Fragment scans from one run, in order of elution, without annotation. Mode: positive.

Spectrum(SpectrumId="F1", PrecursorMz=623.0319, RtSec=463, x=[331.945,393.965,413.971,415.966,455.982,475.991,477.986,540.005,558.015,623.032], intensity=[10.3,24.3,11.9,15.6,19.1,18.3,37.3,100.0,33.7,98.8])

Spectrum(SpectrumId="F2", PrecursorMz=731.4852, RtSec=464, x=[194.985,537.487,538.493,559.471,731.485], intensity=[100.0,20.5,6.5,4.8,12.5])

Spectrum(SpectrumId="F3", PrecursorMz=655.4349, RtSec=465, x=[311.285,445.266,446.275,460.290,461.296,478.306,537.494,655.435], intensity=[8.4,30.2,11.2,100.0,33.5,4.7,4.5,95.6])

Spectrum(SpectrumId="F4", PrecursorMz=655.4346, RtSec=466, x=[197.062,311.285,445.269,446.270,460.291,461.292,462.294,655.435], intensity=[5.5,7.4,29.0,11.9,95.3,25.6,3.9,100.0])

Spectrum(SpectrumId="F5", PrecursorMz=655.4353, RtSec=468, x=[283.248,311.284,312.289,417.235,445.266,446.272,460.291,461.293,653.292,655.431], intensity=[4.0,5.7,4.0,6.3,34.1,12.5,96.7,41.6,4.2,100.0])

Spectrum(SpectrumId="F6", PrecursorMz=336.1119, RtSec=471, x=[256.246,308.080,309.088,336.110], intensity=[12.1,8.9,4.4,100.0])

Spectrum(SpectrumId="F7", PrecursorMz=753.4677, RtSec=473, x=[198.957,216.968,299.050,437.189,497.222,709.384,710.386,711.381,712.392,753.467], intensity=[49.6,6.9,7.1,10.6,5.7,19.0,9.6,8.9,8.9,100.0])

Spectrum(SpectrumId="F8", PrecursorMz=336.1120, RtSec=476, x=[256.251,308.078,336.111], intensity=[6.4,10.2,100.0])

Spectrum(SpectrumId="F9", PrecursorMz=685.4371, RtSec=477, x=[297.267,311.287,682.632,683.636,685.440], intensity=[5.0,11.6,6.0,9.8,100.0])

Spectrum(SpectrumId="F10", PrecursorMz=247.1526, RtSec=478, x=[83.029,107.033,124.062,148.064,165.093], intensity=[6.3,7.9,100.0,21.7,13.4])

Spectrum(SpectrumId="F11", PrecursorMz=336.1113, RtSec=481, x=[256.251,308.080,334.096,336.111], intensity=[12.1,16.9,5.2,100.0])

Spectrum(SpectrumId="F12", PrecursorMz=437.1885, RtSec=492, x=[100.084,184.873,303.108,435.253,437.190], intensity=[5.5,6.1,5.8,6.8,100.0])

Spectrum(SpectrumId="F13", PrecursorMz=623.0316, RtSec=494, x=[331.944,393.964,413.974,415.968,455.983,475.991,477.984,540.004,558.014,623.031], intensity=[12.6,22.3,13.3,13.3,17.4,21.3,33.9,100.0,31.6,75.2])

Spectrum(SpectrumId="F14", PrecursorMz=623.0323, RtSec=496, x=[331.945,393.964,413.973,415.968,455.983,475.992,477.985,540.005,558.015,623.033], intensity=[14.3,16.8,11.2,13.1,20.0,22.0,31.9,100.0,32.9,89.1])

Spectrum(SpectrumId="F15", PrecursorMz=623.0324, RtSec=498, x=[331.944,393.964,413.973,455.982,475.990,477.986,540.005,541.009,558.015,623.032], intensity=[11.0,17.8,12.0,17.0,17.0,29.1,88.1,9.3,25.2,100.0])

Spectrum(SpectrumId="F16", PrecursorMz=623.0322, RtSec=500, x=[331.944,393.963,413.970,415.967,455.981,475.990,477.986,540.004,558.016,623.032], intensity=[10.4,15.9,13.3,15.4,18.6,17.8,35.1,100.0,33.2,95.1])

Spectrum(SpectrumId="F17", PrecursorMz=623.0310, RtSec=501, x=[331.944,393.966,413.969,415.968,455.982,475.988,477.985,540.005,558.015,623.033], intensity=[13.1,18.0,14.9,11.9,15.2,20.2,31.0,100.0,31.6,93.6])

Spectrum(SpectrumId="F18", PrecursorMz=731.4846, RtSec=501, x=[194.985,226.938,537.492,538.487,559.473,686.437,687.445,688.450,729.504,731.485], intensity=[100.0,6.4,17.3,7.0,6.2,17.1,69.4,11.3,4.3,12.6])

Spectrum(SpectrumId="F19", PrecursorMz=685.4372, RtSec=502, x=[683.647,685.437], intensity=[0.7,100.0])

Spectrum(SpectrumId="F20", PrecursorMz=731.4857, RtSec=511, x=[194.984,196.976,226.933,537.490,538.486,686.442,687.446,688.450,728.486,731.482], intensity=[100.0,5.5,6.8,10.7,15.1,14.5,42.2,11.1,4.9,22.1])

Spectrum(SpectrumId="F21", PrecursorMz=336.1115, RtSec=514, x=[256.253,308.078,336.111], intensity=[11.5,9.7,100.0])

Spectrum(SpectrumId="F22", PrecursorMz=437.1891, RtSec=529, x=[71.949,114.100,209.061,435.206,437.188], intensity=[5.2,6.7,5.6,10.7,100.0])

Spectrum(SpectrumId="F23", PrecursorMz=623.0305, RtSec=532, x=[353.948,393.962,413.972,455.985,475.988,477.985,540.004,541.009,558.010,623.030], intensity=[11.2,23.0,14.9,19.7,20.1,42.6,91.7,9.9,34.5,100.0])

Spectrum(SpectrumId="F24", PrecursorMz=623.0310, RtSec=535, x=[331.944,393.963,413.972,455.983,457.980,475.990,477.985,540.003,558.016,623.031], intensity=[10.4,25.2,11.6,21.4,11.0,22.4,33.4,92.0,25.7,100.0])

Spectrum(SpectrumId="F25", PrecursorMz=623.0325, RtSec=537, x=[331.943,351.955,393.962,415.968,455.982,475.990,477.987,540.005,558.016,623.032], intensity=[12.1,12.6,17.1,15.3,26.8,24.3,39.7,95.4,41.0,100.0])

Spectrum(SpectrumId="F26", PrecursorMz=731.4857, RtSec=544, x=[158.945,194.985,196.990,216.909,226.936,537.490,538.481,559.469,687.440,731.484], intensity=[5.4,100.0,5.3,5.2,12.1,19.5,5.1,6.8,8.5,16.5])

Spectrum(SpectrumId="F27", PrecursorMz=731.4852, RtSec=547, x=[194.984,195.989,216.904,226.934,537.487,538.492,559.466,731.487], intensity=[100.0,11.8,4.8,7.6,20.4,8.7,4.0,14.8])

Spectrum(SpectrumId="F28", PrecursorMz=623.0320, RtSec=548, x=[331.943,393.963,413.972,415.965,455.981,475.990,477.986,540.004,558.013,623.031], intensity=[13.5,24.7,12.3,14.8,19.4,24.7,39.5,95.5,35.3,100.0])

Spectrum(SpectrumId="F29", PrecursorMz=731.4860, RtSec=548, x=[194.984,195.988,216.905,226.935,537.484,538.490,731.484], intensity=[100.0,7.9,4.9,8.0,14.8,7.5,21.6])

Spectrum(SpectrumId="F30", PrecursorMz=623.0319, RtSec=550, x=[393.964,413.969,415.968,455.983,475.990,477.986,540.004,541.007,558.014,623.031], intensity=[22.2,11.7,12.5,16.9,24.7,33.3,84.6,8.7,25.7,100.0])

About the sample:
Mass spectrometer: impact HD
This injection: run type: pooled QC
Data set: Human Skin Microbiome Isolates
Tags: Microorganisms, Human skin, Skin isolates, Skin microbiome
MassIVE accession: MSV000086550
